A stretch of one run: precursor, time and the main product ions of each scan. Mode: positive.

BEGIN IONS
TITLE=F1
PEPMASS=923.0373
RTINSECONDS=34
247.932 31
250.912 11
321.927 21
341.933 15
433.945 10
453.944 13
565.962 29
677.970 71
789.986 100
790.995 14
END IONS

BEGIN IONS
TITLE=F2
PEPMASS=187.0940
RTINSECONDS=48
93.062 5
96.048 7
140.106 6
141.084 9
142.966 6
163.967 9
169.086 11
174.969 6
177.040 7
187.094 100
END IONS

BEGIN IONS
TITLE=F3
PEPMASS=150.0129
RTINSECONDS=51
97.989 16
105.035 100
106.034 38
106.057 10
113.036 14
116.061 11
132.003 27
133.081 12
134.090 11
150.012 55
END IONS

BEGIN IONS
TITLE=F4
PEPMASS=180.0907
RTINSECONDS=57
109.043 20
142.005 6
142.024 8
149.013 13
157.967 6
160.055 10
162.072 8
163.956 9
171.086 100
180.089 22
END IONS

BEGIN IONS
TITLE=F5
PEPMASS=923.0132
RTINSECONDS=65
229.924 8
247.931 18
250.912 9
321.930 18
433.940 8
453.948 11
565.963 18
677.976 39
789.990 53
923.013 100
END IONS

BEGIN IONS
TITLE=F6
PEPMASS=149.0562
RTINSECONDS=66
105.033 23
112.965 3
117.039 2
122.019 2
129.041 2
131.866 3
132.002 2
149.059 100
END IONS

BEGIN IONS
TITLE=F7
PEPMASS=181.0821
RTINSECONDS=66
95.052 7
113.963 10
119.081 6
119.976 10
129.983 16
141.955 9
159.089 11
159.957 7
165.059 15
181.081 100
END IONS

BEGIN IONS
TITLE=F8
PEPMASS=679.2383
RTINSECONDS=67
336.980 8
337.103 82
338.109 13
339.113 12
365.133 100
366.136 47
494.948 6
535.803 8
578.653 6
583.894 6
END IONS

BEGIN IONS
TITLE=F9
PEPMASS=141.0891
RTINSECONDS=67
97.064 100
97.970 9
113.897 10
113.963 26
118.046 20
121.028 7
124.031 9
127.052 9
131.972 14
141.088 15
END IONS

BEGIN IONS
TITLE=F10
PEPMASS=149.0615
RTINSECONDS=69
79.001 2
105.034 35
110.972 3
113.024 4
125.029 3
135.048 3
135.106 4
138.993 2
144.982 3
149.060 100
END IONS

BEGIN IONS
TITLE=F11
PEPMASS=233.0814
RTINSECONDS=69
105.029 7
151.028 6
199.044 11
209.066 9
215.019 20
215.063 6
218.076 8
219.981 9
225.096 13
233.079 100
END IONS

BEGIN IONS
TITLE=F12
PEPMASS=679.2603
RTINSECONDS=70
149.058 9
243.993 5
247.025 4
337.103 58
338.101 18
339.108 7
365.137 100
366.136 19
474.500 5
612.127 5
END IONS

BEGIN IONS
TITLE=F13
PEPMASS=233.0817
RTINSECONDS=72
105.034 100
118.998 24
129.023 44
163.026 26
191.073 21
207.054 22
209.059 22
210.937 51
215.029 31
218.067 34
END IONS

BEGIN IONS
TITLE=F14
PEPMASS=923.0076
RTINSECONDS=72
247.930 21
319.932 8
321.929 20
433.940 7
565.965 15
657.981 7
677.975 39
789.988 54
790.978 8
923.013 100
END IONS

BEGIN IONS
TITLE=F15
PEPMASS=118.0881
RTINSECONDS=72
106.539 10
118.085 100
END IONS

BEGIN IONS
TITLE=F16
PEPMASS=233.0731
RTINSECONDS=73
97.064 5
105.033 11
164.044 6
175.986 5
180.108 6
180.990 7
204.025 5
207.973 8
209.067 7
233.077 100
END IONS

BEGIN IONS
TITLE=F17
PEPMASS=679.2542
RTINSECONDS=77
178.989 10
226.118 10
337.101 72
338.104 26
365.137 100
366.141 47
367.143 11
464.978 11
504.981 13
610.803 9
END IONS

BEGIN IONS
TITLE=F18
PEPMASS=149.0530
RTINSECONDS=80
75.953 7
105.032 100
131.999 11
135.103 8
142.988 11
END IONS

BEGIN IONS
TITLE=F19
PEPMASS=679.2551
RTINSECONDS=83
297.964 5
337.033 6
337.106 35
338.104 12
365.135 100
366.135 16
381.072 5
382.904 5
468.953 5
480.093 5
END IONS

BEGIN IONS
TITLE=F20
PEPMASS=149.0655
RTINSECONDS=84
84.044 9
105.010 6
105.032 100
106.849 6
113.962 7
119.920 8
127.051 9
136.936 7
138.057 11
146.029 8
END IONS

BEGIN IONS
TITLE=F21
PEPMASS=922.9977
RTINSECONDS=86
245.933 10
247.932 26
321.929 29
453.952 18
545.952 12
565.962 35
677.979 73
678.966 11
789.991 100
790.990 18
END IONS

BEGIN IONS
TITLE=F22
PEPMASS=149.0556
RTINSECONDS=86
84.961 16
105.017 15
105.036 100
116.972 21
126.164 32
126.997 19
127.039 22
130.010 22
134.096 14
END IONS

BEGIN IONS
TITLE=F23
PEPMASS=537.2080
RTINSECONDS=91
223.092 14
225.110 15
243.090 9
253.038 5
260.935 5
337.071 14
337.104 100
338.108 32
364.131 5
365.038 7
END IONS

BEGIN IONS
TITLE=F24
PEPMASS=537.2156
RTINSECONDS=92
105.040 3
122.068 3
163.075 6
223.082 3
225.112 12
229.041 5
337.104 100
338.105 23
339.114 5
427.503 4
END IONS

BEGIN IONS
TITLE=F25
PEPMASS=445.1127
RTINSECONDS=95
107.082 9
233.082 13
270.056 11
291.087 12
303.027 12
337.115 19
381.953 11
386.080 12
401.052 10
445.112 100
END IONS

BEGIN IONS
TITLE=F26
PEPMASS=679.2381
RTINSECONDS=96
170.996 4
223.077 3
337.102 42
338.113 16
365.136 100
366.142 28
367.142 4
370.020 3
480.923 4
572.009 3
END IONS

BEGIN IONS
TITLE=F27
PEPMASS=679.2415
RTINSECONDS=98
337.062 5
337.103 78
338.109 17
347.023 6
365.136 100
366.142 33
367.141 9
383.921 6
421.688 6
614.277 6
END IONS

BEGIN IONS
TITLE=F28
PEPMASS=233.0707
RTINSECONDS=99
105.035 56
163.070 30
173.023 23
179.003 32
181.042 21
183.011 29
204.950 33
207.144 37
209.065 100
221.974 17
END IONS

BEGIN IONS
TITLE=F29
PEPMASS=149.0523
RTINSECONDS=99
77.038 20
84.959 6
105.033 100
115.990 9
121.028 7
121.068 8
135.105 7
144.964 7
END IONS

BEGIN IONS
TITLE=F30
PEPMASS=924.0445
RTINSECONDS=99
565.959 3
677.981 7
789.988 10
922.010 100
END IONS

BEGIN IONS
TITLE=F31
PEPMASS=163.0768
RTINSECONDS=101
78.042 6
105.032 39
117.981 8
118.920 5
130.028 8
135.942 10
139.048 8
140.057 6
163.074 100
END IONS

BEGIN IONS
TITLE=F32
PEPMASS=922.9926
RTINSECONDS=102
229.922 16
247.931 31
321.930 32
433.937 13
453.946 15
454.934 13
545.954 18
565.960 34
677.979 65
789.990 100
END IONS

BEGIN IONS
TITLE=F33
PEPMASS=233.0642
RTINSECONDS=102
84.959 48
105.037 81
178.938 71
178.998 100
192.028 57
197.014 83
205.031 76
207.053 52
215.018 55
217.110 67
END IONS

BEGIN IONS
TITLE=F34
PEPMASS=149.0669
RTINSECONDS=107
97.989 15
105.032 100
107.048 15
135.103 25
END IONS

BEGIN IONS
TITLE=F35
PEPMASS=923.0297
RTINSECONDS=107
229.922 15
247.932 22
321.928 20
545.957 14
565.962 26
675.976 13
677.976 67
678.976 13
789.992 100
790.988 16
END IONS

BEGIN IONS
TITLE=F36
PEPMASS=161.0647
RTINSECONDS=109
77.038 7
126.043 8
139.054 19
158.025 6
161.064 100
END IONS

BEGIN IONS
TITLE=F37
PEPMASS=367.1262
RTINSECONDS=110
125.099 4
128.073 4
160.035 3
209.080 3
243.094 5
321.123 11
365.138 100
END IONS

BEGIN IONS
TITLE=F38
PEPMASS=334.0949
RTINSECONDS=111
105.032 7
149.060 100
150.063 18
167.073 4
334.091 4
END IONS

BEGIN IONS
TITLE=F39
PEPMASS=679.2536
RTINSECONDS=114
307.212 4
337.103 66
338.108 11
351.955 5
365.134 100
366.049 3
366.140 20
367.142 4
531.170 4
546.108 4
END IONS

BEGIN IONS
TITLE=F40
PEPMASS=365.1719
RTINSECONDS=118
119.015 37
123.044 36
151.102 43
181.046 36
190.942 47
194.117 50
210.076 37
236.004 49
243.093 49
347.168 100
END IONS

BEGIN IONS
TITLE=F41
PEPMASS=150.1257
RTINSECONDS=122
93.069 4
105.032 36
109.064 5
116.001 5
116.966 4
123.021 6
123.082 9
133.061 4
135.104 24
150.127 100
END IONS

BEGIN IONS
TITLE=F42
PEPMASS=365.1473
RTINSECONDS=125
137.094 35
164.078 36
210.956 43
220.052 38
243.060 35
253.079 36
267.135 38
347.276 42
355.066 38
363.157 100
END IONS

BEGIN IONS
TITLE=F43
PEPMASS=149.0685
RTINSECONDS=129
99.004 9
105.034 100
117.956 7
130.013 14
135.103 16
142.988 7
END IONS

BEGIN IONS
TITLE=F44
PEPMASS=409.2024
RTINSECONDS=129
160.049 7
165.076 8
177.059 10
192.103 8
333.135 8
365.151 16
391.194 31
392.208 15
393.123 8
409.202 100
END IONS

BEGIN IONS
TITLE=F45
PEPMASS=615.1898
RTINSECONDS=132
301.071 13
302.075 3
337.066 8
337.104 100
338.107 18
339.101 3
END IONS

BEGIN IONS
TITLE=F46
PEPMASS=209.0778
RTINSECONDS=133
84.955 4
105.035 9
138.062 5
147.081 8
149.057 11
167.042 5
176.982 4
184.125 5
200.088 4
209.079 100
END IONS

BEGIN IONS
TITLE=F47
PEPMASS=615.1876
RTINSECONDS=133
301.070 19
302.081 3
337.104 100
337.161 4
338.109 19
END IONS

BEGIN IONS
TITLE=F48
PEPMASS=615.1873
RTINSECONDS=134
299.145 5
301.072 17
301.123 4
337.104 100
338.108 25
409.183 8
466.049 6
505.094 6
537.188 5
593.534 5
END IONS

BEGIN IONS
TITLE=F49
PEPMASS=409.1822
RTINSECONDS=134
149.066 14
203.102 6
215.024 10
238.054 6
239.134 7
249.115 8
256.063 6
305.138 10
391.201 15
409.186 100
END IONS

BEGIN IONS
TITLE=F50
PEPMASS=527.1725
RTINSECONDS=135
151.038 7
245.077 7
283.109 7
325.068 8
327.105 9
337.106 26
370.060 8
480.928 8
498.510 7
527.173 100
END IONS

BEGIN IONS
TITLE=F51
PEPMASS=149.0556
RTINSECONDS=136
78.974 4
78.998 3
84.957 3
105.033 21
128.020 4
130.008 2
131.995 3
134.008 4
135.106 2
149.059 100
END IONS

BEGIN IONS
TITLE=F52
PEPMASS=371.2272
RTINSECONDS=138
89.058 65
90.063 5
133.085 70
134.087 14
177.112 36
178.113 5
283.175 9
319.061 5
327.195 9
371.231 100
END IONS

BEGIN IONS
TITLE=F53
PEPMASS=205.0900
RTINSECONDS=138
105.034 7
109.103 5
113.036 4
139.053 6
145.014 5
165.115 8
181.041 11
183.074 8
195.011 6
205.089 100
END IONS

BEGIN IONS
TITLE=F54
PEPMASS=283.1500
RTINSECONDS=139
112.040 4
116.077 5
124.085 4
245.148 5
261.067 4
264.117 4
265.147 15
281.105 7
281.142 17
283.150 100
END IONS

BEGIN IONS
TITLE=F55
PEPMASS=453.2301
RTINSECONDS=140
150.064 7
165.057 6
177.070 8
289.072 7
397.092 7
413.182 6
418.125 7
439.240 7
451.223 20
453.230 100
END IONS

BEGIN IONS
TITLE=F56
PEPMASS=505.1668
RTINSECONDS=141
95.087 6
215.018 12
283.023 7
295.060 7
309.111 7
365.136 6
373.117 6
425.018 8
433.015 7
505.168 100
END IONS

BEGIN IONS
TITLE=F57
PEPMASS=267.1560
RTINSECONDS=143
88.948 6
105.034 6
173.096 7
184.070 7
209.109 7
216.118 8
227.901 8
240.078 7
245.073 8
267.156 100
END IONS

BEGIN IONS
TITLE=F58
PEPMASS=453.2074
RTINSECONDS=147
124.993 8
137.034 7
140.068 9
149.064 9
155.074 7
254.042 7
267.154 7
363.158 7
451.212 40
453.207 100
END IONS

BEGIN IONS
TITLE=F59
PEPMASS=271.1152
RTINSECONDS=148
181.132 6
181.221 5
247.027 19
248.030 6
249.042 6
249.063 14
263.086 6
265.036 6
266.035 5
271.115 100
END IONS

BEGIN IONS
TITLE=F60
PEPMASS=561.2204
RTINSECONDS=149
195.035 4
213.044 17
231.053 38
232.057 4
249.064 34
250.071 4
387.131 100
388.135 20
405.145 6
527.162 4
END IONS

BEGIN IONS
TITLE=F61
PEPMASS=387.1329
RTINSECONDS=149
177.021 6
195.031 12
213.039 33
231.052 81
249.064 100
250.068 9
267.082 13
303.123 8
385.214 7
387.131 93
END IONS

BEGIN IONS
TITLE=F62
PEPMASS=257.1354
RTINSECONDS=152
84.960 8
108.088 9
115.955 9
147.042 9
151.095 15
217.140 10
233.018 9
235.961 13
249.071 13
257.133 100
END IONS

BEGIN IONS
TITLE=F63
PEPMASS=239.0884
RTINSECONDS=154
84.964 8
123.077 7
124.045 7
148.006 9
151.110 8
152.071 8
163.079 11
178.017 8
217.076 9
239.090 100
END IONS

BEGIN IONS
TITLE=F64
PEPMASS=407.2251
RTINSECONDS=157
120.083 7
207.153 9
258.082 7
269.246 6
286.078 7
289.355 10
306.073 6
367.039 7
372.137 7
407.226 100
END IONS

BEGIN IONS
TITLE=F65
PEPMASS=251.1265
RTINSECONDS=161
117.087 10
143.001 8
181.034 10
183.059 12
186.913 9
221.131 9
223.017 10
230.140 9
230.892 12
251.127 100
END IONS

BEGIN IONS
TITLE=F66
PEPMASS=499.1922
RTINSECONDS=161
107.052 6
225.074 8
251.111 6
306.086 6
324.872 8
337.100 11
374.073 7
496.197 6
497.267 10
499.194 100
END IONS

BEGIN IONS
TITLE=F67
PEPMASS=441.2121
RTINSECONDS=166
133.090 8
185.127 11
193.087 8
225.091 15
334.047 8
336.695 9
381.113 8
381.898 8
439.267 15
441.214 100
END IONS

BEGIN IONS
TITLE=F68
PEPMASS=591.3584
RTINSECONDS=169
89.059 78
133.085 48
134.089 13
177.109 52
221.143 13
239.997 18
309.188 23
337.104 13
549.105 13
591.362 100
END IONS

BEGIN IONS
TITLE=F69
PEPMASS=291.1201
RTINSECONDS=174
87.056 8
89.061 8
105.031 10
107.080 11
154.044 9
175.065 8
183.118 9
208.026 9
279.916 10
291.121 100
END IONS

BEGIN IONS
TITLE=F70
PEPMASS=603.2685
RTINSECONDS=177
209.048 5
227.059 14
245.069 36
263.079 37
264.082 5
415.163 100
416.166 19
417.168 3
433.171 5
END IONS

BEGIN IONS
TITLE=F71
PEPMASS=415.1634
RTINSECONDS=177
189.041 10
201.046 4
209.048 13
227.059 35
245.069 66
263.080 100
264.083 6
281.091 11
413.272 4
415.166 91
END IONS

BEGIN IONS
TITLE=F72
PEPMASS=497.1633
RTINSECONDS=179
281.061 12
307.147 11
393.121 11
398.144 11
400.172 11
477.261 12
490.265 12
490.774 12
495.293 15
497.164 100
END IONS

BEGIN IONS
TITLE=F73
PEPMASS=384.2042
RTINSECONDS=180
99.047 13
144.075 26
176.015 10
214.039 9
243.078 11
285.058 9
293.116 11
293.170 10
312.175 11
384.207 100
END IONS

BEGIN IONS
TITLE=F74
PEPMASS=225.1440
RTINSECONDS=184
104.968 5
119.074 5
127.073 6
151.071 7
151.114 6
154.945 7
183.083 7
205.034 10
213.080 9
225.146 100
END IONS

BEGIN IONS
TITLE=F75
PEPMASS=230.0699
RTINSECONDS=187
105.033 65
106.034 7
149.059 17
150.062 23
163.028 9
179.000 18
181.035 6
197.013 23
215.021 39
230.070 100
END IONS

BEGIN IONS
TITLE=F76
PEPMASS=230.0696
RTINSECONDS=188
105.034 82
106.036 9
149.058 17
150.062 34
178.999 7
197.013 20
212.096 8
215.022 56
225.064 9
230.070 100
END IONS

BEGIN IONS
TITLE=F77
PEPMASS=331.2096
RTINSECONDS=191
105.034 8
124.074 3
149.059 91
150.057 6
177.008 4
291.101 3
301.117 4
329.145 6
329.198 13
331.208 100
END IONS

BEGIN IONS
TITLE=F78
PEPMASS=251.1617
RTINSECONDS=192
105.069 4
172.957 4
180.047 4
216.035 4
222.106 6
225.991 6
235.175 4
242.113 4
247.081 5
251.161 100
END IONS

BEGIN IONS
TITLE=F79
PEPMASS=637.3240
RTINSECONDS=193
270.138 11
271.143 10
285.157 10
343.165 37
344.173 76
345.178 13
469.257 10
470.258 8
512.236 12
637.324 100
END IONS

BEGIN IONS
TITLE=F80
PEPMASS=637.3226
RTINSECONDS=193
271.140 17
337.099 13
343.164 53
344.171 87
345.174 15
470.254 10
633.839 29
634.344 32
634.837 17
637.325 100
END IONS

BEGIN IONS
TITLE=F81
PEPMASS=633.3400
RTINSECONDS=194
133.087 19
323.150 12
420.061 12
622.351 27
622.866 15
623.349 12
630.335 15
630.867 20
631.374 16
633.344 100
END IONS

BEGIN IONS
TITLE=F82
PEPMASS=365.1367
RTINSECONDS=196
137.102 2
165.059 3
182.931 3
243.096 3
251.127 6
285.067 3
310.174 2
349.194 4
363.185 2
365.135 100
END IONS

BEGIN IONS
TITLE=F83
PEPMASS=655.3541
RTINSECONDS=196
89.063 9
133.086 21
337.104 45
338.108 79
338.163 9
339.113 12
644.371 17
652.354 12
652.877 26
655.358 100
END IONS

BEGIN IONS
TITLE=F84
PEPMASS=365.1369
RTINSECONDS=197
122.041 2
147.113 2
149.129 2
251.130 2
304.125 2
309.170 2
349.206 2
363.184 2
363.218 3
365.136 100
END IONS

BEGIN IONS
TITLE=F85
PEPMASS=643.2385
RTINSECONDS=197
89.060 14
149.056 18
164.066 10
167.065 11
181.052 11
335.180 20
337.105 25
347.082 10
426.122 11
643.232 100
END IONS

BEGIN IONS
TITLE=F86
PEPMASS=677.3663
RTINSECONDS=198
337.104 45
365.133 88
365.191 17
366.142 20
666.373 30
666.869 17
674.352 27
674.865 32
675.394 22
677.362 100
END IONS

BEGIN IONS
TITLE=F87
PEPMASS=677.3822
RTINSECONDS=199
133.084 19
163.074 12
337.106 58
338.104 13
365.136 100
366.142 17
481.257 11
666.376 14
666.865 22
675.363 11
END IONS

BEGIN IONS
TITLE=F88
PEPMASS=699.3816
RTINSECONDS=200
87.042 8
133.084 10
343.166 9
688.409 11
688.883 8
696.360 21
696.885 17
697.358 9
697.397 9
699.382 100
END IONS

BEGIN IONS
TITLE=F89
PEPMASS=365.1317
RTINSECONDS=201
99.047 2
143.040 2
189.073 2
238.893 2
243.120 2
285.060 3
299.090 3
318.034 2
363.189 3
365.134 100
END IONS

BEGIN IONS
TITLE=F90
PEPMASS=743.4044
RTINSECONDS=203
133.084 19
337.106 11
427.130 18
465.166 9
468.972 10
732.428 22
740.417 15
740.912 49
741.434 32
743.406 100
END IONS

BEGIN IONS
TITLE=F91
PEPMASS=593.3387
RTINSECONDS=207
133.086 35
307.173 25
337.100 29
345.183 21
361.180 17
468.253 19
469.251 17
534.247 21
591.321 31
593.338 100
END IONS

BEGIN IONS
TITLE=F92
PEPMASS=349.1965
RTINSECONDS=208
107.049 6
149.060 9
163.029 6
181.046 6
185.113 6
218.883 7
303.160 8
347.150 7
347.180 13
349.197 100
END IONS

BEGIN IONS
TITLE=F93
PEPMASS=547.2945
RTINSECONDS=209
133.083 6
156.100 5
180.104 10
233.075 16
305.033 6
335.183 10
337.103 100
338.112 20
454.715 6
527.001 11
END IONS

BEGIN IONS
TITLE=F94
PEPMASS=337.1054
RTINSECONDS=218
335.124 1
335.183 10
337.104 100
END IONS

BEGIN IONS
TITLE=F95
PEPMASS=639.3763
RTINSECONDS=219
147.079 8
343.165 15
344.173 20
345.179 8
468.246 45
469.251 21
470.245 11
593.332 59
594.340 24
639.382 100
END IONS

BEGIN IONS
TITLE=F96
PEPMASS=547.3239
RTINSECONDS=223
233.079 12
268.188 9
272.148 16
297.162 12
298.166 28
335.177 9
337.105 100
422.239 19
545.315 10
547.328 34
END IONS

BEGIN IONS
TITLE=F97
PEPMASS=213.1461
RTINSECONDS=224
95.049 7
102.972 6
106.035 6
111.088 6
131.084 6
133.108 10
150.063 13
180.140 6
192.093 8
213.147 100
END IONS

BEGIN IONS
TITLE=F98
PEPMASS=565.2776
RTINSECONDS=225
184.081 7
249.138 10
251.120 7
337.103 100
338.106 24
339.114 10
420.141 10
562.289 9
563.274 10
563.359 10
END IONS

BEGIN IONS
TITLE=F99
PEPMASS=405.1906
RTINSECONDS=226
134.099 14
149.086 10
157.012 11
243.872 10
264.187 12
276.211 10
301.752 13
359.996 11
403.210 11
405.189 100
END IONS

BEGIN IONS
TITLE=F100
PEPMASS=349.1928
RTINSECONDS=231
93.030 9
179.005 10
180.083 11
201.026 13
232.178 11
287.095 12
330.253 10
334.309 10
347.295 9
349.190 100
END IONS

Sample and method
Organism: Homo sapiens
Acquired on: maXis
Study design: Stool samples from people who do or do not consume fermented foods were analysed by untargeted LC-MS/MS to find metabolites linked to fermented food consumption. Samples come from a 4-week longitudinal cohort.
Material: feces
Dataset: Danone fermentation study
